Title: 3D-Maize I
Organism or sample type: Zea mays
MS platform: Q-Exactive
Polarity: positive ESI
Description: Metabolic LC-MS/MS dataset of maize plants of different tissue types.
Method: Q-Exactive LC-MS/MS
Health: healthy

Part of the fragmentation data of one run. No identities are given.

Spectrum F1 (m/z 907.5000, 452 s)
**MID, 5-20%** 90.9781, 525.2341, 584.2650, 841.5088
**HIGH, 20-50%** 226.9553, 554.2205, 583.2527, 840.4929
**TOP, 50-100%** 553.2206, 839.4916

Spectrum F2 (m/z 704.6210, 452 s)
**LOW, 0-5%** 81.0709, 90.9781, 95.0866, 158.9658, 342.9600, 453.2153, 464.1404, 576.5131
**MID, 5-20%** 575.5123
**TOP, 50-100%** 704.6168

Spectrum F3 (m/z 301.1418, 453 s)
**MID, 5-20%** 90.9777, 184.9822, 235.0257, 238.9957, 239.2030, 257.1534
**TOP, 50-100%** 113.0600, 301.1444

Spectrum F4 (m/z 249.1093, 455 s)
**MID, 5-20%** 81.0711, 87.0455, 112.0883, 162.0866
**HIGH, 20-50%** 90.9781, 110.0726
**TOP, 50-100%** 137.0835, 161.0846, 179.0954, 249.1131

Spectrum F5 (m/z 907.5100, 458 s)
**MID, 5-20%** 226.9552, 329.0324, 525.2341, 584.2659, 629.2500
**HIGH, 20-50%** 554.2216, 583.2551, 840.4962
**TOP, 50-100%** 553.2208, 839.4922

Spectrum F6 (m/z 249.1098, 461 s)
**MID, 5-20%** 79.0555, 90.9779, 91.9243, 110.0726, 150.1046
**HIGH, 20-50%** 81.0708, 87.0452, 137.0836
**TOP, 50-100%** 161.0840, 249.1136

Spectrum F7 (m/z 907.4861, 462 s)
**MID, 5-20%** 329.0337, 554.2382, 584.2670, 629.2426, 841.5182
**HIGH, 20-50%** 226.9520, 553.2224
**TOP, 50-100%** 583.2544, 839.4929, 840.4935

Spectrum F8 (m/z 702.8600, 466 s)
**LOW, 0-5%** 227.9546
**MID, 5-20%** 294.9384, 362.9260, 430.9137
**HIGH, 20-50%** 90.9771
**TOP, 50-100%** 158.9640, 226.9513

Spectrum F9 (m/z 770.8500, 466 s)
**LOW, 0-5%** 86.0978, 227.9546, 294.9389
**MID, 5-20%** 195.0029, 430.9140
**HIGH, 20-50%** 90.9771, 158.9641, 184.0733, 362.9265
**TOP, 50-100%** 226.9513

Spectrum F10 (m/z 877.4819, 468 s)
**MID, 5-20%** 81.0711, 93.0712, 95.0870, 163.0179, 333.1563, 595.4829, 617.4622
**HIGH, 20-50%** 86.0970, 500.3134
**TOP, 50-100%** 283.0187

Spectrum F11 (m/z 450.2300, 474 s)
**MID, 5-20%** 90.9781, 111.0454, 156.0746, 217.1103, 389.1867, 433.1523
**HIGH, 20-50%** 173.0810, 434.2099
**TOP, 50-100%** 155.0702, 433.2064

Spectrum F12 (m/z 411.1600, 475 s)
**LOW, 0-5%** 87.0454, 196.1833, 301.1443
**TOP, 50-100%** 411.1627

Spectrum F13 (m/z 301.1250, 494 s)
**LOW, 0-5%** 213.9418
**MID, 5-20%** 195.8984, 254.8505, 254.8882, 267.9014, 277.8710
**HIGH, 20-50%** 251.8900
**TOP, 50-100%** 301.1255

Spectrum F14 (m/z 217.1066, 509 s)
**MID, 5-20%** 87.0454, 129.0562, 158.0833, 195.9439, 212.9570
**HIGH, 20-50%** 111.0457, 173.0809
**TOP, 50-100%** 155.0702, 194.9436, 217.1061

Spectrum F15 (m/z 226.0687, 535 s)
**LOW, 0-5%** 128.9523, 208.9460
**MID, 5-20%** 86.0615, 90.9771, 159.0867, 163.9403, 181.9538, 184.9719, 203.9416
**TOP, 50-100%** 158.0812

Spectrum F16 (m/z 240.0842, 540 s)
**MID, 5-20%** 89.0609, 155.9765, 158.0830, 159.9708, 173.1024, 240.0877
**TOP, 50-100%** 87.0446, 172.0968, 194.9439, 217.9594
